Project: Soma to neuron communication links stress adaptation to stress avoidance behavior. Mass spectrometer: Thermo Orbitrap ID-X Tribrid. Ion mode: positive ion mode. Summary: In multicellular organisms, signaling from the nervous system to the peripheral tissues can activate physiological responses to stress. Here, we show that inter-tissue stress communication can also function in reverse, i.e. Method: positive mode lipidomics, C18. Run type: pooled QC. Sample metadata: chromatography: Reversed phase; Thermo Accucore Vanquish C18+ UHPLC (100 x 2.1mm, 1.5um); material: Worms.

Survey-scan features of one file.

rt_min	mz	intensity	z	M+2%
9.97	300.1805	1.7e5	-	-
9.97	290.1961	1.6e5	-	-
9.97	330.2275	1.5e5	-	-
10.00	640.5877	3.1e5	1	-
10.00	858.6006	1.7e5	1	-
10.00	348.2380	1.6e5	-	-
10.02	726.5070	1.6e6	1	12
10.02	778.5364	4.1e5	1	-
10.05	703.5749	8.6e5	1	10
10.05	760.4883	3.9e5	1	-
10.05	814.6073	2.6e5	-	-
10.05	815.6102	2.2e5	-	-
10.05	1494.0535	1.8e5	1	-
10.08	802.6065	1.1e6	1	12
10.08	1482.0535	9.4e5	1	42
10.08	1488.1006	8.8e5	1	44
10.08	1476.0065	4.9e5	1	42
10.10	730.5382	7.7e5	1	-
10.10	780.5536	5.3e5	-	-
10.10	841.5696	5.0e5	1	-
10.13	840.6220	1.6e6	1	15
10.13	427.2512	5.2e5	1	12
10.15	786.5037	4.9e5	1	-
10.15	604.3698	4.2e5	1	-
10.15	782.5315	3.4e5	-	-
10.15	587.3436	2.7e5	1	-
10.18	735.6009	4.9e5	1	-
10.18	794.5302	3.5e5	-	-
10.20	852.6218	1.6e6	1	16
10.20	759.5725	4.3e5	1	-
10.23	881.6739	1.7e5	1	-
10.23	806.0613	1.5e5	-	-
10.25	794.6313	2.1e5	1	-
10.28	683.4642	1.6e5	-	-
10.28	880.5903	1.5e5	1	-
10.30	828.6221	6.8e5	1	-
10.30	793.5549	5.4e5	-	-
10.30	770.5228	1.9e5	-	-
10.33	752.5222	1.4e6	1	-
10.35	664.4913	8.6e5	1	-
